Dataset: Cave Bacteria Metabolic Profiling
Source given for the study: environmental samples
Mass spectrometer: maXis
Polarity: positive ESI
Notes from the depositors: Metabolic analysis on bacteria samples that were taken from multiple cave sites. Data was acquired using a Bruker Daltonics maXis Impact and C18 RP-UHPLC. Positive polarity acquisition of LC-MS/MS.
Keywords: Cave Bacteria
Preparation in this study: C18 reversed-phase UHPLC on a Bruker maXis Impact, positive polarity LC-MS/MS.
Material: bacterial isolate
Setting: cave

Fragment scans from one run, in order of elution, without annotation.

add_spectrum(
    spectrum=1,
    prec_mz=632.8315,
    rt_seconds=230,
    peakList=[(115.0866, 11.7), (130.0531, 6.9), (147.0763, 30.4), (155.0822, 33.5), (183.1476, 28.1), (184.1551, 6.7), (211.1434, 12.9), (212.1003, 8.0), (216.1391, 6.3), (217.1317, 23.5), (218.1353, 6.2), (227.1026, 12.7), (229.1554, 29.9), (230.1140, 7.8), (244.1281, 100.0), (245.1281, 31.4), (246.1298, 7.1), (252.1344, 14.3), (261.1264, 8.4), (263.1403, 14.3), (300.1186, 8.5), (308.1979, 6.4), (326.2045, 12.5), (337.2227, 38.0), (338.2219, 6.9), (360.1897, 12.9), (361.1930, 6.6), (365.2185, 15.0), (367.2051, 7.7), (375.2054, 10.1), (577.2988, 6.4), (581.3417, 8.6), (609.3341, 13.7), (629.3441, 6.2), (630.3129, 6.1), (631.2973, 6.7)]
)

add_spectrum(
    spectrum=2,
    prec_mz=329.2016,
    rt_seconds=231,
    peakList=[(96.0797, 5.0), (98.0619, 5.2), (99.0601, 4.1), (100.0767, 4.8), (103.0552, 5.9), (116.0683, 6.5), (118.0671, 3.9), (120.0804, 47.2), (126.0551, 4.5), (129.0615, 3.9), (131.0501, 4.5), (136.1174, 4.4), (143.1513, 4.2), (156.0777, 4.2), (166.0879, 4.1), (167.0663, 4.0), (169.1330, 13.5), (170.1403, 3.7), (171.1488, 100.0), (172.1517, 12.8), (181.1344, 4.8), (182.1207, 4.0), (195.1138, 5.1), (197.1275, 16.8), (199.1439, 59.4), (200.1470, 4.2), (214.1178, 3.8), (215.1165, 3.9), (263.1388, 41.5), (264.1410, 4.9), (278.1793, 4.3), (279.1679, 5.2), (280.2028, 9.2), (294.1789, 4.8), (298.2100, 10.7), (324.1929, 4.2)]
)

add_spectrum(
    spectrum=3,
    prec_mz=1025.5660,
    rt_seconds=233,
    peakList=[(120.0800, 4.2), (199.1426, 4.2), (245.1136, 7.8), (296.1926, 3.5), (342.1786, 11.7), (343.1849, 4.0), (355.1588, 6.1), (356.1489, 4.0), (359.2056, 3.0), (373.1704, 9.8), (427.2692, 3.4), (455.2631, 15.6), (456.2626, 4.8), (472.2908, 4.8), (486.2715, 3.9), (555.3283, 3.9), (583.3217, 42.3), (584.3233, 10.2), (585.3315, 4.0), (653.4023, 9.5), (654.4020, 5.4), (682.3893, 4.3), (781.4594, 40.9), (782.4601, 17.0), (783.4610, 4.0), (827.4293, 100.0), (828.4322, 46.7), (829.4326, 10.4), (1025.5634, 54.1)]
)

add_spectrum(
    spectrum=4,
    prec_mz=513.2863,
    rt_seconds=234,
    peakList=[(84.0439, 7.7), (98.0616, 5.7), (110.0727, 5.2), (116.0704, 8.0), (120.0807, 45.8), (126.0546, 10.3), (148.0594, 8.6), (167.1171, 15.1), (171.1482, 36.0), (172.1521, 6.5), (181.0980, 7.2), (195.1133, 19.7), (199.1089, 5.7), (199.1440, 6.1), (209.0906, 9.3), (214.1400, 6.3), (217.1320, 41.7), (218.1372, 5.6), (227.1036, 11.1), (229.1557, 7.7), (233.1657, 6.9), (245.1150, 100.0), (246.1192, 13.8), (261.1584, 6.9), (330.2156, 6.0), (342.1795, 47.7), (343.1842, 9.3), (355.1594, 10.8), (358.2131, 16.1), (359.2155, 5.1), (375.2362, 10.4), (427.2687, 18.3), (455.2646, 33.5), (456.2706, 11.8), (472.2878, 21.8), (486.2665, 5.6)]
)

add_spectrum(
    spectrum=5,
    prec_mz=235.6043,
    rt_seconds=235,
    peakList=[(84.0472, 4.2), (84.0790, 10.8), (85.0473, 5.3), (93.0449, 3.9), (98.0575, 7.6), (103.0523, 4.6), (110.0710, 7.0), (112.0821, 4.6), (112.0990, 4.4), (129.1021, 4.2), (130.0492, 4.2), (134.0565, 4.8), (140.0495, 23.6), (141.0522, 6.9), (142.0759, 4.0), (154.0612, 3.9), (156.0736, 6.7), (159.1004, 4.2), (165.0520, 4.6), (166.0533, 4.2), (167.0604, 100.0), (168.0640, 17.0), (184.0075, 3.9), (185.0712, 50.4), (185.0984, 4.0), (186.0744, 9.6), (190.0588, 4.1), (195.0577, 5.5), (195.1140, 3.8), (207.1537, 4.6), (208.0356, 4.0), (210.1599, 4.1), (212.0835, 6.8), (213.0658, 8.6), (214.1001, 3.9), (234.1035, 4.8)]
)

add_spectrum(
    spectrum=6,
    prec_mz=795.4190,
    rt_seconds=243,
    peakList=[(86.0967, 12.9), (129.1004, 11.8), (143.0797, 9.2), (143.1172, 32.0), (157.1346, 26.6), (171.1122, 100.0), (172.1160, 10.0), (183.1490, 12.7), (185.1274, 10.7), (197.1280, 12.0), (211.1449, 11.0), (215.1380, 8.0), (217.1283, 10.5), (226.1167, 8.3), (229.1538, 29.6), (242.1491, 78.1), (243.1505, 15.8), (244.1271, 13.0), (245.1233, 10.2), (256.1640, 9.6), (268.1666, 9.3), (285.1910, 10.2), (313.1852, 22.1), (314.1856, 7.7), (326.2054, 16.0), (327.2031, 22.4), (327.2377, 29.4), (344.1812, 11.4), (355.2331, 20.7), (381.2504, 8.1), (384.2247, 13.5), (426.2643, 11.6), (517.1933, 7.4), (549.2488, 8.1), (701.8736, 15.3), (795.4128, 22.0)]
)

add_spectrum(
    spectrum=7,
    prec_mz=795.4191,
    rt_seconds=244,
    peakList=[(86.0979, 22.7), (120.0860, 18.4), (143.0856, 21.9), (143.1156, 19.0), (157.1331, 31.3), (169.1262, 24.6), (171.1123, 100.0), (172.1160, 19.9), (183.1545, 43.2), (185.1293, 24.9), (187.1052, 22.2), (197.1311, 20.7), (211.1439, 27.8), (213.0830, 21.6), (213.1231, 23.9), (217.1313, 18.6), (226.1208, 23.9), (229.1524, 41.6), (230.1142, 21.8), (242.1475, 58.9), (243.1699, 19.6), (244.1236, 29.8), (245.1289, 54.2), (256.1645, 26.6), (326.2048, 41.4), (327.2054, 30.2), (327.2396, 33.2), (339.2365, 19.0), (351.1499, 19.6), (360.1886, 25.4), (361.1982, 21.8), (423.1890, 18.3), (471.2375, 19.6), (473.2631, 19.0), (793.5216, 21.8), (795.4163, 23.0)]
)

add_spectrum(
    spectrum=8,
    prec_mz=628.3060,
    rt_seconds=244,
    peakList=[(116.0706, 27.7), (130.0596, 9.4), (146.0346, 24.9), (155.0846, 10.6), (164.0479, 9.5), (167.0937, 10.1), (175.0636, 13.8), (183.1481, 85.4), (184.1489, 9.4), (185.1597, 11.1), (190.0223, 11.8), (203.1010, 10.7), (208.0408, 9.7), (211.1441, 68.7), (213.1200, 9.7), (217.1290, 9.4), (229.1546, 33.3), (230.1555, 11.4), (231.1227, 91.8), (232.1238, 13.5), (244.1294, 10.0), (245.1228, 11.3), (259.1181, 100.0), (260.1213, 20.7), (263.1383, 14.6), (275.1110, 41.8), (276.1127, 14.1), (278.1471, 9.4), (326.2064, 28.2), (327.2065, 13.5), (328.2144, 11.9), (337.2174, 9.2), (356.1675, 14.2), (357.1725, 10.4), (625.0388, 11.1), (625.2444, 9.7)]
)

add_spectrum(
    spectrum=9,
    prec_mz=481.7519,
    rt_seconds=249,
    peakList=[(84.0863, 18.0), (86.1098, 18.2), (99.0403, 17.7), (110.0723, 35.5), (116.0705, 83.7), (120.0812, 100.0), (129.1049, 34.7), (130.0523, 25.5), (147.0684, 22.0), (155.0857, 22.2), (162.0287, 18.4), (167.0452, 17.7), (199.0791, 20.8), (199.1066, 34.5), (200.1071, 18.2), (211.1430, 22.0), (217.1342, 44.9), (223.1228, 29.0), (226.1066, 26.1), (227.1011, 93.9), (229.1528, 56.3), (234.0945, 19.2), (240.1365, 20.2), (244.1251, 35.1), (244.1687, 23.3), (245.1241, 44.7), (247.0765, 21.0), (248.1525, 19.0), (294.0900, 21.6), (294.1703, 18.8), (297.1316, 17.6), (298.1625, 18.2), (309.0934, 17.7), (326.1909, 23.7), (410.2694, 18.0), (414.6778, 19.2)]
)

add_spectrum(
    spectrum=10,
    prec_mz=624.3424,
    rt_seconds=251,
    peakList=[(393.9697, 3.1), (477.9877, 4.9), (540.0043, 10.7), (558.0153, 3.5), (622.0291, 100.0)]
)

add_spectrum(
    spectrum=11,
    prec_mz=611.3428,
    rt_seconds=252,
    peakList=[(86.0976, 17.7), (120.0814, 27.1), (134.0735, 19.0), (148.0590, 21.1), (167.1178, 18.0), (183.1455, 23.0), (191.0849, 17.7), (197.1283, 58.7), (209.0901, 15.0), (213.0904, 16.5), (215.1433, 18.5), (217.1333, 26.1), (218.1327, 15.7), (224.0952, 15.7), (229.1540, 31.9), (244.1237, 16.8), (244.1512, 20.9), (245.1135, 100.0), (247.1150, 16.5), (263.1407, 19.4), (266.1862, 15.0), (276.1107, 15.0), (296.1956, 31.6), (326.2086, 17.1), (342.1788, 38.6), (360.1890, 18.7), (395.2581, 22.3), (427.2716, 34.9), (461.2287, 27.0), (529.2410, 16.5), (555.3250, 16.9), (583.3187, 29.1), (584.3212, 16.0), (585.3224, 15.3), (608.2855, 32.2), (609.3005, 29.5)]
)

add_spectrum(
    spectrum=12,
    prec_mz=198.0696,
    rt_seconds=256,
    peakList=[(84.0823, 8.1), (95.9900, 6.2), (98.0560, 11.1), (98.9790, 5.8), (100.1074, 7.5), (102.0499, 5.9), (110.0711, 6.0), (120.0789, 6.2), (124.1125, 12.4), (128.0630, 6.5), (129.0594, 12.1), (130.0619, 11.8), (137.0745, 6.8), (141.0553, 9.9), (142.0645, 8.8), (143.0685, 6.2), (146.0281, 5.6), (146.0559, 6.2), (147.0184, 6.0), (153.0612, 6.8), (154.0655, 36.0), (154.1066, 6.4), (155.0694, 10.0), (156.0813, 7.2), (158.0892, 6.3), (166.0599, 6.8), (168.0705, 13.0), (169.0733, 21.4), (170.0845, 19.0), (172.0165, 10.2), (173.0332, 8.2), (179.0618, 6.6), (181.0753, 100.0), (182.0831, 74.2), (183.0805, 6.9), (198.0700, 25.0)]
)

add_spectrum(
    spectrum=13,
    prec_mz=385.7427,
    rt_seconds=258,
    peakList=[(86.0981, 7.1), (98.0601, 10.6), (103.0542, 7.0), (120.0807, 66.9), (121.0843, 5.7), (126.0555, 15.0), (132.1000, 10.2), (167.1170, 11.3), (169.1331, 19.4), (170.1346, 6.2), (171.1484, 74.3), (172.1525, 7.9), (174.1299, 4.5), (181.1349, 4.7), (184.1394, 7.7), (195.1113, 20.5), (197.1281, 34.5), (199.1431, 100.0), (200.1464, 8.7), (217.1321, 23.5), (218.1361, 5.6), (229.1543, 5.8), (245.1302, 12.3), (279.1712, 6.1), (280.1995, 9.4), (294.1782, 12.7), (296.1952, 12.5), (298.2094, 20.9), (299.2156, 4.9), (302.1635, 6.0), (314.1866, 9.1), (324.1888, 4.8), (325.1846, 5.7), (342.1783, 7.1), (365.2503, 5.0), (376.2200, 10.5)]
)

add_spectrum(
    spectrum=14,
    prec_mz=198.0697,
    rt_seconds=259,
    peakList=[(84.0326, 8.5), (91.0559, 7.8), (99.0680, 8.8), (100.0756, 9.5), (108.9644, 7.9), (110.0711, 11.9), (112.0254, 11.8), (113.0650, 8.8), (117.0554, 8.5), (124.1079, 9.7), (129.0564, 8.9), (130.0638, 28.3), (131.0700, 8.9), (138.0533, 7.7), (140.0475, 8.5), (141.0583, 19.6), (141.1405, 18.9), (153.0561, 8.2), (154.0674, 74.0), (155.0716, 24.7), (155.0993, 7.9), (156.0843, 9.9), (165.0532, 12.4), (165.0689, 12.5), (169.0743, 22.9), (170.0812, 11.0), (173.0294, 28.8), (181.0759, 100.0), (182.0830, 86.9), (182.1142, 11.0), (183.0827, 16.1), (186.0347, 21.9), (186.0637, 8.2), (187.0426, 11.9), (196.0322, 9.3), (198.0691, 22.6)]
)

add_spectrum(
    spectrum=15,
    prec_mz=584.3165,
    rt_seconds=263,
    peakList=[(110.0709, 10.4), (116.0690, 16.5), (129.1037, 9.1), (146.0360, 7.0), (148.0589, 6.3), (166.0561, 6.0), (183.1492, 62.7), (184.1127, 6.4), (184.1502, 9.7), (197.1308, 8.2), (199.1448, 6.8), (199.1798, 6.2), (201.0864, 7.1), (209.1260, 6.1), (211.1427, 62.0), (212.1458, 11.9), (215.1331, 6.2), (216.1224, 18.3), (223.1504, 6.8), (229.1513, 13.3), (231.1235, 100.0), (232.1259, 9.4), (259.1153, 38.5), (260.1238, 9.9), (263.1422, 10.2), (304.1215, 13.1), (326.2030, 16.1), (337.2241, 6.8), (352.1774, 6.0), (360.1925, 7.3), (405.2560, 6.4), (417.2112, 12.2), (465.1706, 6.0), (499.1133, 6.5), (501.2464, 6.7), (558.0161, 10.6)]
)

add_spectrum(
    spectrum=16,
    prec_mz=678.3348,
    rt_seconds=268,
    peakList=[(110.0681, 6.2), (116.0704, 15.3), (183.1485, 68.0), (184.1507, 8.4), (211.1428, 58.8), (229.1536, 34.1), (230.1134, 5.4), (230.1557, 6.5), (233.1284, 18.1), (240.0486, 7.9), (242.1157, 7.9), (244.1678, 5.7), (258.0621, 28.8), (259.0718, 6.9), (261.1194, 6.7), (279.1375, 5.1), (303.1729, 7.5), (325.1390, 100.0), (325.2032, 6.8), (326.1441, 27.4), (326.2058, 29.2), (327.2136, 13.3), (337.2238, 5.1), (342.1681, 5.7), (353.1324, 68.3), (354.1381, 24.5), (355.1418, 7.3), (365.2123, 9.0), (450.1857, 17.6), (517.2379, 5.7), (519.1564, 5.1), (529.2231, 5.2), (563.2768, 8.3), (564.2798, 6.7), (608.1425, 5.1), (610.7482, 5.3)]
)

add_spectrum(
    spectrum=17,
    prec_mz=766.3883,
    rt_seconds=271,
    peakList=[(129.1034, 22.9), (183.1486, 42.9), (197.1050, 20.5), (211.1420, 62.9), (213.1259, 26.1), (215.1356, 25.6), (217.1324, 45.6), (229.1552, 86.3), (230.1137, 23.9), (244.1406, 35.1), (245.1177, 26.3), (255.1176, 36.8), (259.1218, 25.1), (299.1140, 33.4), (314.1617, 20.7), (326.2056, 72.7), (327.2065, 20.5), (328.2221, 29.8), (337.0961, 22.2), (356.1726, 100.0), (357.1717, 26.3), (360.1901, 47.6), (365.2322, 21.2), (374.1838, 36.4), (383.2364, 30.7), (384.1709, 46.8), (403.1835, 34.4), (428.2056, 26.6), (441.1865, 33.2), (508.2687, 27.6), (540.1946, 26.6), (605.0533, 20.7), (653.2374, 21.5), (747.3729, 25.9), (763.3718, 31.5), (766.3895, 90.0)]
)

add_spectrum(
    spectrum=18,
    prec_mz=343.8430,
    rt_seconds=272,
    peakList=[(83.0642, 19.4), (84.0829, 45.4), (85.0268, 14.9), (110.0718, 100.0), (120.0797, 22.6), (121.0796, 15.1), (122.0614, 15.5), (129.1049, 49.6), (130.0860, 19.8), (140.0453, 17.7), (147.1188, 23.4), (157.0485, 17.5), (157.0813, 18.1), (157.1133, 22.6), (159.9639, 14.7), (167.0586, 45.0), (168.0622, 35.9), (182.1114, 15.3), (184.0598, 14.3), (185.0698, 41.5), (186.0824, 21.0), (195.0503, 24.2), (197.0687, 28.0), (200.0433, 17.5), (202.0554, 21.8), (204.0668, 14.5), (213.0640, 18.5), (231.1261, 14.5), (244.1621, 34.7), (249.1286, 20.6), (267.1496, 17.7), (284.1821, 14.5), (289.0359, 21.2), (296.0986, 41.9), (325.1423, 21.2), (341.1787, 19.6)]
)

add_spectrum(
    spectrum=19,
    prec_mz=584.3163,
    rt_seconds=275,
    peakList=[(86.1006, 16.9), (102.0579, 14.5), (116.0704, 43.4), (120.0826, 25.0), (129.1021, 19.4), (136.0768, 21.7), (155.0631, 14.6), (164.0471, 20.3), (183.1062, 17.5), (183.1495, 66.5), (184.1528, 22.8), (190.1353, 15.0), (192.9413, 15.3), (197.1625, 17.5), (198.0887, 16.2), (211.1404, 48.3), (229.1525, 22.9), (230.1664, 15.2), (231.1224, 100.0), (232.1302, 28.1), (251.1538, 16.9), (259.1186, 83.3), (259.1565, 17.6), (260.1221, 25.4), (269.1132, 15.7), (326.2070, 21.3), (327.2111, 19.8), (328.1674, 16.4), (356.1743, 44.8), (360.1821, 23.5), (395.2119, 20.5), (429.2335, 19.0), (431.1947, 16.6), (548.2123, 15.7), (555.2813, 16.9), (558.0151, 42.0)]
)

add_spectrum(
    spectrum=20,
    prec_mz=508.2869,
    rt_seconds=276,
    peakList=[(110.0687, 6.4), (116.0704, 8.6), (156.0758, 6.6), (156.0917, 6.7), (157.1133, 5.0), (164.9907, 4.9), (179.9744, 6.4), (195.1152, 6.2), (197.1005, 7.0), (197.1246, 6.3), (217.1414, 5.8), (222.1120, 5.8), (229.1501, 10.7), (230.1530, 5.8), (237.1211, 9.4), (252.1474, 100.0), (253.1499, 26.9), (255.1089, 5.6), (266.1645, 9.7), (267.1657, 4.8), (280.1623, 5.2), (281.1470, 10.8), (283.1245, 5.4), (302.1722, 5.2), (326.2063, 11.0), (365.2313, 38.9), (366.2346, 5.1), (366.3348, 4.9), (367.2446, 5.7), (393.2294, 8.2), (394.2341, 7.7), (395.2482, 5.3), (411.2401, 14.9), (412.2396, 9.7), (433.2125, 5.4), (508.2921, 36.2)]
)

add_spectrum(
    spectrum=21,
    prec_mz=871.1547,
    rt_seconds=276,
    peakList=[(101.0742, 29.2), (115.0860, 21.4), (129.1007, 27.5), (167.1261, 32.2), (197.1243, 25.7), (199.1071, 31.2), (227.1050, 53.1), (229.1543, 26.3), (230.1159, 23.2), (245.1330, 23.4), (247.1303, 30.1), (314.1679, 37.3), (326.2032, 19.6), (340.1603, 55.4), (342.1823, 31.2), (344.1809, 100.0), (345.1756, 27.9), (453.2440, 53.4), (454.2246, 33.0), (455.2311, 29.0), (455.2647, 25.7), (477.1967, 23.0), (508.2914, 21.4), (555.3318, 21.4), (583.3231, 66.3), (584.3274, 42.2), (585.3345, 24.5), (586.3481, 19.9), (621.3308, 21.7), (625.3657, 20.1), (638.3615, 25.2), (653.3583, 56.0), (654.3608, 32.8), (672.3352, 20.8), (816.4482, 20.5), (834.4802, 20.1)]
)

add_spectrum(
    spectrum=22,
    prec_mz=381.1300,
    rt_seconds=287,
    peakList=[(95.0653, 11.6), (98.0576, 8.1), (107.0576, 10.7), (108.0587, 8.8), (113.0439, 9.3), (116.0718, 10.6), (119.0504, 30.3), (120.0489, 7.6), (121.0884, 7.9), (129.1007, 12.5), (142.0763, 8.7), (142.1048, 9.3), (154.1625, 9.1), (158.1021, 8.7), (160.0697, 8.8), (174.0875, 9.7), (192.1381, 100.0), (193.1369, 24.7), (207.1166, 14.3), (209.0003, 10.1), (212.1336, 7.7), (218.1386, 9.9), (226.1104, 13.2), (228.1235, 7.9), (241.1312, 14.3), (247.9333, 8.7), (253.0107, 7.8), (258.0310, 9.1), (266.0881, 8.6), (280.1456, 10.6), (285.1067, 8.8), (303.1303, 10.8), (312.1952, 10.1), (317.1756, 7.8), (340.1544, 9.2), (381.1260, 22.1)]
)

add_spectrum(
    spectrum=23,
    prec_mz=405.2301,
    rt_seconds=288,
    peakList=[(112.1090, 8.7), (116.0755, 9.1), (122.0952, 7.5), (130.0661, 18.5), (130.1001, 7.2), (147.0732, 8.0), (158.0582, 18.6), (169.1295, 14.2), (187.1050, 8.6), (195.1494, 12.4), (196.1288, 7.1), (196.1446, 7.8), (206.1534, 11.0), (207.1506, 7.7), (211.1185, 8.9), (211.1800, 11.8), (212.1289, 9.2), (214.1194, 100.0), (215.1261, 14.8), (220.1318, 8.9), (223.1464, 45.2), (229.1323, 23.8), (230.1325, 10.1), (239.1764, 13.5), (243.1502, 24.0), (244.1314, 22.7), (261.1664, 7.5), (293.1962, 12.8), (307.0850, 8.1), (320.1725, 12.0), (324.2067, 16.7), (325.2093, 10.1), (341.2311, 7.2), (342.2150, 14.6), (370.2173, 11.8), (391.2740, 14.9)]
)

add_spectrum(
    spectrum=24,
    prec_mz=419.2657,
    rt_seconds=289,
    peakList=[(110.0694, 4.1), (206.1515, 4.7), (212.1612, 4.3), (214.1197, 77.8), (215.1245, 21.0), (228.1355, 100.0), (229.1371, 15.9)]
)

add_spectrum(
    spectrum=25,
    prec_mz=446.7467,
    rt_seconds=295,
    peakList=[(84.0450, 18.4), (93.0417, 18.7), (101.0751, 17.7), (109.1051, 24.5), (110.0712, 100.0), (113.0708, 24.4), (131.0835, 22.5), (134.0710, 22.9), (152.0846, 18.7), (155.0898, 19.3), (162.0662, 26.5), (179.0926, 83.8), (183.1733, 23.6), (198.0870, 24.9), (207.0878, 41.9), (225.0979, 25.4), (240.0960, 21.7), (240.1932, 26.6), (241.0804, 52.0), (251.1329, 19.2), (256.2255, 33.5), (257.1211, 36.9), (266.1237, 33.3), (266.2064, 76.4), (278.1309, 21.3), (281.1183, 23.1), (290.1194, 18.4), (295.2443, 31.9), (307.1530, 36.5), (308.1260, 22.0), (308.1565, 28.7), (323.2333, 37.4), (327.1212, 21.3), (335.1438, 25.7), (336.1510, 19.4), (436.1998, 22.6)]
)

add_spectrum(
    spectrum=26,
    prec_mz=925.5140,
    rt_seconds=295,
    peakList=[(110.0712, 39.1), (129.0632, 7.3), (155.0910, 6.7), (197.1007, 6.4), (207.0920, 6.6), (225.0949, 12.1), (266.1259, 17.0), (271.1388, 13.5), (272.1192, 16.4), (273.1258, 10.4), (289.1520, 10.9), (323.2263, 7.7), (370.1882, 6.5), (392.1716, 6.6), (409.1771, 6.4), (426.2053, 22.7), (427.2062, 13.6), (439.2908, 8.1), (471.3156, 6.3), (499.3030, 7.0), (513.2430, 14.8), (582.2789, 6.0), (584.2807, 6.4), (608.3704, 11.3), (636.3637, 20.6), (637.3733, 10.5), (653.3936, 9.5), (654.3965, 9.0), (736.4286, 8.2), (746.4194, 6.8), (764.4247, 21.1), (765.4183, 12.8), (907.4726, 13.2), (909.4932, 7.6), (923.0164, 7.0), (925.5156, 100.0)]
)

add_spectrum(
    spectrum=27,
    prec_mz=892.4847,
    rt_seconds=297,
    peakList=[(110.0741, 32.0), (116.0712, 16.2), (129.0659, 16.5), (138.0653, 12.2), (201.1668, 14.1), (231.0993, 13.2), (233.1396, 13.0), (244.1450, 12.6), (326.1994, 18.0), (335.0994, 13.0), (335.1453, 13.2), (336.1481, 13.2), (369.1710, 14.3), (394.1776, 30.3), (460.1810, 13.3), (481.2158, 25.9), (482.2589, 12.2), (485.2581, 12.4), (492.0424, 12.0), (513.2181, 14.1), (561.7170, 18.8), (564.2565, 16.4), (566.2960, 14.1), (609.2720, 22.4), (619.3569, 17.9), (622.0198, 15.4), (641.1169, 15.2), (644.4027, 18.4), (676.8374, 12.8), (679.1976, 12.2), (695.1420, 12.8), (700.6452, 16.5), (714.6948, 14.3), (724.7575, 16.2), (764.4362, 16.7), (892.4901, 100.0)]
)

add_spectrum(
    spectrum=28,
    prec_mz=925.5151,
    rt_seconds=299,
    peakList=[(110.0716, 60.9), (144.0687, 13.2), (155.0879, 17.3), (158.0891, 11.7), (203.0998, 16.1), (225.0957, 19.5), (249.0937, 12.6), (266.1240, 36.8), (271.1384, 25.5), (272.1261, 19.5), (282.1765, 12.4), (289.1523, 13.9), (301.1349, 20.9), (310.1613, 12.0), (353.1628, 11.5), (353.2073, 13.9), (374.1575, 13.4), (395.2862, 12.1), (412.2767, 12.8), (426.2094, 27.2), (517.1387, 15.3), (591.3585, 11.8), (608.3720, 13.1), (618.3530, 11.8), (618.3861, 15.0), (624.2514, 12.9), (625.1422, 12.9), (636.3730, 24.1), (638.3849, 16.5), (641.2910, 16.2), (653.4111, 20.2), (764.4265, 26.9), (765.4268, 24.9), (908.4600, 11.8), (922.0022, 15.4), (925.5079, 100.0)]
)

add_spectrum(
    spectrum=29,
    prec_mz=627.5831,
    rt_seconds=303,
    peakList=[(84.0400, 13.8), (86.0996, 17.5), (129.0983, 24.4), (130.0919, 20.4), (133.0618, 16.9), (152.0913, 13.7), (172.1078, 14.2), (183.1469, 27.3), (198.0215, 14.6), (226.1522, 17.9), (229.1549, 18.1), (244.0901, 17.1), (254.1406, 13.8), (260.1124, 13.8), (273.1304, 17.3), (276.1157, 17.9), (279.0698, 14.4), (283.1125, 22.1), (299.1084, 14.4), (302.1442, 21.2), (336.1736, 14.8), (393.9647, 16.7), (398.1340, 21.0), (402.2922, 18.3), (415.9820, 13.8), (423.2215, 13.8), (424.1606, 16.7), (458.0027, 14.8), (460.7482, 14.4), (480.0038, 17.3), (485.2536, 17.3), (511.2156, 17.9), (542.0005, 16.3), (560.0164, 15.0), (624.0295, 100.0), (625.0330, 60.9)]
)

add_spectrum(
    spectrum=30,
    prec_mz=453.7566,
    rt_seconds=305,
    peakList=[(84.0493, 19.4), (84.0794, 16.1), (97.9966, 17.0), (110.0705, 62.4), (111.0576, 15.2), (129.0623, 18.0), (130.0456, 20.3), (130.0842, 17.0), (136.0836, 22.4), (155.0925, 22.9), (167.0583, 25.0), (179.0907, 58.3), (193.1117, 15.8), (198.0886, 17.7), (207.0869, 56.4), (212.0815, 36.6), (213.0690, 18.2), (215.1135, 17.2), (240.0932, 15.4), (241.0846, 16.6), (257.1213, 37.8), (262.1359, 17.3), (278.1302, 17.5), (280.1433, 100.0), (280.1863, 15.4), (280.2218, 35.7), (281.1467, 34.5), (307.1491, 26.3), (308.1382, 18.6), (313.1949, 17.2), (335.1423, 36.3), (337.2470, 15.4), (341.2384, 14.9), (359.1434, 15.2), (412.1930, 20.8), (413.7257, 19.8)]
)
